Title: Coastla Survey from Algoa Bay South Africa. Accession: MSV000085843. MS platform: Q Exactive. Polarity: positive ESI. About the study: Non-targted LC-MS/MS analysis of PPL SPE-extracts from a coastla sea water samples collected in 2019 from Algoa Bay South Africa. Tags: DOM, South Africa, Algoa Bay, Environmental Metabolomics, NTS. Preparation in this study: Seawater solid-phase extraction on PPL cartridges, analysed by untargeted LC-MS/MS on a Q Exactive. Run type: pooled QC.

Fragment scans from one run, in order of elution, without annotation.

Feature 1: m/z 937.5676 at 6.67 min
m/z | интенсивность
617.2611 | 999
529.2469 | 164
557.2398 | 111
585.2349 | 108
895.5583 | 77
544.2319 | 62
297.1596 | 56
589.2672 | 53

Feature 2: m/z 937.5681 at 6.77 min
m/z | интенсивность
617.2609 | 999
529.2469 | 169
557.2399 | 121
585.2346 | 106
895.5572 | 76
544.2318 | 59
589.2656 | 58
297.1598 | 57
298.1675 | 40

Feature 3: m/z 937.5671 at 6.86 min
m/z | интенсивность
617.2610 | 999
529.2476 | 165
557.2402 | 120
585.2344 | 106
895.5573 | 79
544.2320 | 65
589.2674 | 62
297.1598 | 53

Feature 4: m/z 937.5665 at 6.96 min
m/z | интенсивность
617.2609 | 999
529.2466 | 169
557.2399 | 115
585.2344 | 102
895.5582 | 88
544.2318 | 72
297.1599 | 69
589.2654 | 56

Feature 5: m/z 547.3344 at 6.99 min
m/z | интенсивность
111.0444 | 999
269.0365 | 911
194.9998 | 280
251.0259 | 201
83.0497 | 44

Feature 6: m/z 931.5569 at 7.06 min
m/z | интенсивность
637.2659 | 999
577.2446 | 631
655.2756 | 323
605.2391 | 141
531.2413 | 98
549.2484 | 94
561.2523 | 86
503.2512 | 78
81.0705 | 76
595.2541 | 63
465.2261 | 55
83.0862 | 50
97.1016 | 49
654.2701 | 42

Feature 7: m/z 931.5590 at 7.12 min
m/z | интенсивность
637.2657 | 999
577.2444 | 593
655.2759 | 362
605.2390 | 147
549.2509 | 92
531.2396 | 91
561.2476 | 76
503.2510 | 74
81.0706 | 57
931.5493 | 49
595.2578 | 46
505.2236 | 46
654.2642 | 43

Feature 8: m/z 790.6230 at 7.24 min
m/z | интенсивность
236.1493 | 999
790.6195 | 619
526.3741 | 248
144.1020 | 151
508.3633 | 137
500.3941 | 132
482.3844 | 90
291.2325 | 47
162.1124 | 43
95.0860 | 43
81.0705 | 42

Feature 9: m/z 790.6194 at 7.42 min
m/z | интенсивность
236.1493 | 999
790.6198 | 706
526.3741 | 273
144.1020 | 158
508.3630 | 139
500.3947 | 132
482.3841 | 119
291.2321 | 46
162.1125 | 45

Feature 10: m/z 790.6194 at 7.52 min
m/z | интенсивность
236.1493 | 999
790.6196 | 644
526.3741 | 271
144.1020 | 167
508.3629 | 146
500.3947 | 140
482.3846 | 121
162.1122 | 45
291.2315 | 42

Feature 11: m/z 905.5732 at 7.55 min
m/z | интенсивность
567.2608 | 999
627.2822 | 899
905.5796 | 443
626.2733 | 325
595.2557 | 133
507.2434 | 111
493.2227 | 93
535.2344 | 87
609.2678 | 85
505.2209 | 82
539.2270 | 70
540.2377 | 64
494.2336 | 47
549.2485 | 44

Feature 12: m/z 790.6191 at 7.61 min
m/z | интенсивность
236.1493 | 999
790.6194 | 728
526.3740 | 270
508.3631 | 158
144.1020 | 157
500.3941 | 144
482.3836 | 93
162.1123 | 57
291.2321 | 51

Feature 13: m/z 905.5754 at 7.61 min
m/z | интенсивность
627.2825 | 999
567.2607 | 911
905.5807 | 497
626.2730 | 333
595.2566 | 169
609.2700 | 138
539.2264 | 109
535.2374 | 97
505.2239 | 91
493.2266 | 90
540.2361 | 85
887.5482 | 52
507.2382 | 51
577.2448 | 50
449.1969 | 48
591.2602 | 43
495.2389 | 42
531.2401 | 41

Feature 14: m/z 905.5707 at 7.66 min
m/z | интенсивность
567.2613 | 999
627.2821 | 909
905.5793 | 492
626.2739 | 435
609.2735 | 201
540.2359 | 173
539.2288 | 133
535.2338 | 130
595.2525 | 115
505.2265 | 106
536.2403 | 78
507.2344 | 74
577.2395 | 74
523.2328 | 70
591.2584 | 69
549.2358 | 52
583.2578 | 51
81.0703 | 46
887.5569 | 46
533.2592 | 45
569.2747 | 44
495.2399 | 43
553.2425 | 42
493.2201 | 41
608.2613 | 40

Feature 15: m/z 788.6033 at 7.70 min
m/z | интенсивность
236.1493 | 999
788.6057 | 712
524.3582 | 276
144.1020 | 150
506.3466 | 135
500.3942 | 129
482.3842 | 93
289.2161 | 52
237.1527 | 42
162.1125 | 41

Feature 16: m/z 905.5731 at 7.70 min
m/z | интенсивность
567.2609 | 999
627.2827 | 881
905.5782 | 428
626.2744 | 361
609.2714 | 205
535.2342 | 158
539.2285 | 129
540.2365 | 120
595.2590 | 116
549.2444 | 77
493.2249 | 77
507.2397 | 76
577.2422 | 72
505.2225 | 66
887.5468 | 60
536.2397 | 54
477.2307 | 52
523.2316 | 50
591.2585 | 49
551.2325 | 48
608.2508 | 45

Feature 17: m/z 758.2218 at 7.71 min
m/z | интенсивность
299.0617 | 999
359.0285 | 346
91.0579 | 314
167.0555 | 304
149.0449 | 242
239.0950 | 237
225.0429 | 218
344.9764 | 149
281.0511 | 144
415.0365 | 133
236.1491 | 125
355.0697 | 120
429.0885 | 102
285.0095 | 98
221.0844 | 96
283.0303 | 59
227.0218 | 53
503.1068 | 50
474.4227 | 42
341.0181 | 41

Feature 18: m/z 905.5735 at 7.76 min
m/z | интенсивность
567.2606 | 999
627.2825 | 981
905.5786 | 447
626.2730 | 382
609.2730 | 152
595.2546 | 144
507.2420 | 106
535.2324 | 98
539.2272 | 82
505.2246 | 74
493.2218 | 72
540.2380 | 67
549.2434 | 63
523.2359 | 49
495.2393 | 48
494.2325 | 45
449.1973 | 42

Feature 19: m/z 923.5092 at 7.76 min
m/z | интенсивность
627.2006 | 999
645.2103 | 381
567.1783 | 319
595.1749 | 107
521.1703 | 107
551.1859 | 88
539.1813 | 69
577.1636 | 67

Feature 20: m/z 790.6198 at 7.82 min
m/z | интенсивность
236.1493 | 999
790.6193 | 761
526.3735 | 268
144.1020 | 162
508.3628 | 128
500.3943 | 122
482.3843 | 94
162.1126 | 55
291.2309 | 48

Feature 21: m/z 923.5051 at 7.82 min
m/z | интенсивность
627.2004 | 999
645.2095 | 359
567.1788 | 324
595.1749 | 112
521.1740 | 108
551.1862 | 83
539.1875 | 82
577.1656 | 74
97.1016 | 47
485.1957 | 45
83.0861 | 41

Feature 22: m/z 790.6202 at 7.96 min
m/z | интенсивность
236.1493 | 999
790.6193 | 743
526.3739 | 249
144.1020 | 170
500.3947 | 151
508.3637 | 125
482.3845 | 97
162.1124 | 49

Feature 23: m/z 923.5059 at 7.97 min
m/z | интенсивность
627.2005 | 999
645.2099 | 354
567.1785 | 280
521.1715 | 103
595.1719 | 88
551.1852 | 83
539.1840 | 56
577.1653 | 54
644.2137 | 44

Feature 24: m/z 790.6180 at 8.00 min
m/z | интенсивность
236.1494 | 999
790.6198 | 685
526.3738 | 289
144.1020 | 172
508.3631 | 126
500.3958 | 124
482.3838 | 112
291.2325 | 44
162.1123 | 40

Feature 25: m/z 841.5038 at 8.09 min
m/z | интенсивность
615.4950 | 999
377.2653 | 124
613.4810 | 100
603.2719 | 84
353.2674 | 83
841.5148 | 68
313.2726 | 67
97.0291 | 53
617.8846 | 49
564.4564 | 48
579.2726 | 48
635.7762 | 47
108.8831 | 44
91.9535 | 43
216.9182 | 42
131.8230 | 41
